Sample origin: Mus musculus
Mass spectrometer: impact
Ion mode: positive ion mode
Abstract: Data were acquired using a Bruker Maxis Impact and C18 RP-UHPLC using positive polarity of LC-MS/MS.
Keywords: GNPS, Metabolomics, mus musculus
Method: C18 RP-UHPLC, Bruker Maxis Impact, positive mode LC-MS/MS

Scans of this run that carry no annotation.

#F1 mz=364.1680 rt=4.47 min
103.0557: 9;
120.0802: 100;
121.0835: 10;
221.0973: 5;
236.1039: 6;
262.1214: 5;
285.1212: 4;
294.1310: 5;
317.1372: 5;
319.0890: 4;
326.1436: 37;
327.1485: 7;
335.6586: 4;
341.1461: 6;
349.1415: 6

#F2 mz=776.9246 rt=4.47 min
86.0966: 10;
101.0720: 8;
150.0585: 8;
197.1254: 9;
199.1077: 43;
227.1018: 100;
228.1052: 11;
242.1499: 10;
249.1268: 20;
296.1977: 19;
297.1882: 11;
298.1758: 38;
326.1701: 53;
327.1721: 10;
342.1783: 18;
345.7137: 9;
355.1606: 7;
369.2509: 12;
395.2625: 7;
397.2438: 56;
398.2488: 11;
427.2660: 9;
455.2648: 26;
456.2651: 8;
468.3188: 9;
472.2888: 9;
475.2207: 59;
475.7868: 9;
476.2220: 19;
478.2985: 7;
496.3107: 52;
497.3125: 18;
555.3304: 12;
583.3214: 57;
584.3242: 22;
593.3646: 11

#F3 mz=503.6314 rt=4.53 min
86.0973: 18;
91.0532: 7;
102.0563: 5;
119.0487: 9;
136.0750: 100;
137.0783: 13;
183.1483: 5;
193.0972: 28;
221.0931: 9;
240.1004: 7;
249.1569: 12;
253.1630: 5;
258.1024: 6;
416.2969: 6;
482.2503: 6

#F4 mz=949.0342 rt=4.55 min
116.0717: 14;
136.0750: 25;
169.1329: 30;
183.1488: 18;
197.1272: 29;
211.1417: 23;
231.1704: 37;
273.1063: 13;
279.1331: 84;
307.1267: 100;
308.1310: 13;
310.2105: 13;
324.2259: 14;
340.1617: 12;
436.1711: 64;
437.1689: 15;
441.3051: 46;
510.8055: 11;
533.2234: 22;
559.3264: 14;
561.2043: 33;
615.8699: 24;
616.3673: 17;
632.2928: 18;
730.9517: 43;
731.4560: 28;
731.9534: 22;
745.3773: 28;
746.3757: 16;
776.9096: 12;
777.4239: 12;
833.4525: 16;
833.9541: 20;
834.4600: 11;
889.9917: 12;
949.0349: 71

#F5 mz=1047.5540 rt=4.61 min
183.1495: 28;
211.1479: 14;
247.0729: 12;
302.1676: 13;
339.2029: 100;
340.2032: 23;
344.1250: 41;
347.1704: 24;
410.2388: 47;
411.2438: 15;
429.2218: 15;
454.2282: 14;
457.2131: 25;
460.2556: 13;
470.2959: 15;
557.3148: 44;
558.3103: 13;
583.3231: 15;
585.2688: 32;
586.2676: 17;
591.3505: 34;
592.3531: 13;
639.2877: 14;
656.3071: 86;
657.3111: 29;
670.3875: 22;
671.3896: 14;
672.3364: 12;
801.4844: 39;
802.4847: 19;
803.3728: 77;
804.3784: 37;
916.4583: 60;
917.4630: 35;
918.4564: 12;
1047.5524: 63

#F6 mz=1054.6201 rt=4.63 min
136.0751: 28;
181.0981: 10;
199.1804: 23;
211.1436: 13;
227.1752: 40;
231.1699: 10;
258.1079: 19;
292.1290: 40;
293.1314: 8;
324.2268: 10;
390.2377: 20;
405.2116: 10;
407.2643: 11;
421.1708: 35;
422.1735: 10;
441.3062: 38;
518.2960: 24;
519.3008: 8;
534.2548: 18;
619.3452: 14;
647.3376: 70;
648.3418: 28;
730.9515: 13;
843.4601: 12;
898.5500: 8;
939.0397: 18;
939.5365: 17;
940.0378: 8;
941.0360: 9;
941.5363: 8;
956.5427: 16;
957.5482: 9;
995.5798: 10;
996.0804: 10;
996.5842: 8;
1054.6200: 100

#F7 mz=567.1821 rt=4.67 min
110.0719: 11;
150.0564: 6;
161.0627: 5;
182.0253: 6;
192.1020: 100;
193.1080: 19;
197.0593: 6;
206.1168: 51;
207.1249: 97;
208.1295: 33;
213.9986: 18;
229.0341: 16;
238.0894: 9;
253.0358: 7;
260.0049: 23;
261.0064: 6;
283.0865: 12;
316.0685: 11;
318.0819: 7;
355.2664: 5;
365.1906: 6;
413.2968: 6;
471.3114: 8;
472.3047: 6;
478.2745: 5;
527.2003: 6;
564.3488: 7;
565.3310: 11;
565.3761: 9

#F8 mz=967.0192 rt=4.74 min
136.0753: 34;
169.1320: 18;
197.1288: 24;
199.1065: 26;
201.1225: 14;
217.1330: 30;
226.1189: 17;
227.1011: 87;
235.1447: 30;
245.1278: 31;
249.1285: 26;
263.1343: 20;
296.1964: 35;
298.1758: 19;
308.1992: 15;
326.1677: 40;
340.1620: 34;
342.1797: 21;
395.2639: 14;
409.2300: 14;
453.2466: 27;
455.2643: 40;
472.2937: 24;
475.2198: 61;
476.2256: 18;
537.2979: 25;
583.3218: 100;
584.3218: 49;
638.3474: 56;
639.3550: 14;
653.3630: 16;
682.3892: 15;
809.4227: 21;
834.4788: 17;
908.4868: 24;
933.5474: 17

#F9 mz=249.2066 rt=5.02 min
164.0170: 5;
177.0226: 20;
178.0306: 5;
190.0343: 19;
194.0277: 8;
204.0466: 38;
205.0547: 72;
206.0626: 32;
220.0784: 100;
221.0854: 52;
222.0571: 48;
223.0612: 4;
237.0811: 9

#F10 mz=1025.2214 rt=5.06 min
86.0971: 49;
120.0812: 35;
136.0751: 89;
169.1325: 84;
183.1477: 34;
197.1276: 53;
211.1435: 46;
231.1695: 90;
258.1087: 60;
292.1295: 65;
310.2144: 34;
325.0846: 28;
327.1001: 30;
337.0884: 29;
339.1999: 62;
345.1105: 45;
355.0960: 75;
410.2404: 49;
421.1727: 78;
441.3063: 100;
497.7386: 27;
512.7444: 44;
557.3084: 32;
565.2301: 27;
569.2840: 35;
569.7873: 27;
616.3737: 28;
670.3927: 30;
693.2894: 27;
730.9515: 53;
731.4558: 64;
764.3284: 52;
779.3599: 32;
779.8636: 26;
783.4788: 24;
911.3920: 39

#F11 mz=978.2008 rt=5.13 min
70.0659: 17;
86.0973: 27;
136.0741: 17;
169.1330: 27;
171.0760: 23;
183.1491: 71;
197.1280: 26;
211.1440: 73;
219.0788: 100;
231.1692: 67;
247.0736: 51;
292.1298: 16;
324.2259: 19;
339.2012: 78;
340.2047: 26;
344.1270: 62;
410.2399: 23;
421.1717: 17;
441.3037: 44;
457.2124: 20;
557.3015: 16;
585.2695: 20;
613.3141: 15;
656.3055: 30;
670.3859: 21;
730.9517: 24;
731.4570: 17;
803.3797: 14;
895.8403: 31;
896.1752: 36;
896.5076: 37;
896.8430: 21;
901.1656: 16;
901.4949: 14;
916.4595: 16;
978.1954: 16

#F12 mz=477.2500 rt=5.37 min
149.0948: 7;
413.2327: 10;
431.2463: 33;
432.2500: 11;
449.2572: 100;
450.2582: 39;
451.2585: 7

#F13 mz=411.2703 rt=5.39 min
133.0997: 2;
173.1327: 2;
254.1167: 2;
286.1432: 7;
409.2547: 22;
411.2713: 100

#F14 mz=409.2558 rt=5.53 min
159.1172: 4;
351.1834: 5;
409.2542: 100

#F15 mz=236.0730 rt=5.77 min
152.0173: 8;
165.0220: 62;
166.0298: 8;
178.0314: 34;
190.1570: 5;
192.0461: 9;
193.0187: 41;
193.0512: 8;
194.0339: 5;
206.0260: 21;
207.0300: 7;
208.0777: 31;
221.0491: 20;
231.0906: 6;
236.0732: 100

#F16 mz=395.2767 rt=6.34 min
329.1904: 8;
379.3125: 5;
393.2547: 14;
395.2758: 100

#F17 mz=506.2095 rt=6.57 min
176.9923: 1;
194.9992: 1;
208.0783: 1;
218.0692: 1;
220.0776: 1;
231.0312: 1;
281.1269: 1;
285.1251: 1;
287.1406: 2;
299.1399: 4;
300.1432: 1;
313.2726: 1;
335.1850: 1;
353.2056: 1;
414.2216: 1;
415.2262: 1;
418.1659: 1;
419.1569: 1;
432.1725: 1;
433.1797: 3;
446.1878: 6;
447.1960: 2;
450.1538: 1;
458.2078: 1;
473.2285: 1;
476.1647: 1;
478.2250: 1;
491.1873: 3;
492.1858: 1;
493.1927: 1;
503.3537: 1;
506.2112: 100

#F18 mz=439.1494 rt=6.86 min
208.0795: 5;
232.0739: 4;
244.0771: 2;
383.0876: 6;
391.1443: 2;
409.1136: 3;
424.1272: 3;
439.1498: 100

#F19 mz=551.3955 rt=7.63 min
123.1162: 4;
131.0007: 11;
149.0114: 17;
167.0219: 11;
197.1189: 29;
206.1232: 30;
243.1424: 13;
263.2354: 9;
319.1942: 13;
337.2042: 70;
337.2713: 7;
338.2076: 16;
355.2139: 10;
374.2571: 100;
374.7583: 60;
375.2600: 15;
393.2289: 8

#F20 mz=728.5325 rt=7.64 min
197.1193: 5;
206.1241: 6;
243.1427: 5;
337.2043: 8;
374.2575: 73;
374.7592: 39;
375.2605: 11;
377.2660: 100;
378.2695: 16

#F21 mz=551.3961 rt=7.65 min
95.0854: 5;
109.1021: 5;
131.0016: 12;
149.0115: 23;
167.0214: 12;
197.1191: 40;
206.1240: 33;
243.1436: 16;
263.2369: 11;
319.1939: 19;
320.1988: 4;
337.2045: 86;
337.2708: 6;
338.2090: 18;
339.2104: 4;
355.2152: 13;
374.2571: 100;
374.7595: 55;
375.2617: 13;
393.2310: 6

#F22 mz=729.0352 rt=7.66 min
197.1195: 5;
206.1239: 5;
337.2044: 6;
374.2571: 51;
374.7592: 23;
375.2602: 7;
377.2657: 100;
378.2688: 16

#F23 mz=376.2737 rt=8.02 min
83.0885: 4;
99.0207: 6;
112.0285: 35;
121.0330: 10;
131.0002: 17;
135.1199: 5;
149.0126: 35;
167.0232: 12;
223.0468: 37;
244.1495: 14;
247.2456: 4;
287.1540: 4;
321.2067: 16;
322.2113: 4;
339.2195: 100;
340.2235: 19;
357.2310: 35;
358.2344: 9

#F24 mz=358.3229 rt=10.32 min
161.0913: 6;
163.1132: 6;
203.1428: 19;
205.1625: 6;
217.1590: 6;
219.1743: 100;
220.1773: 13;
273.2209: 5;
343.3000: 6

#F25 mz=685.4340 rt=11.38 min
365.1087: 2;
685.4355: 100
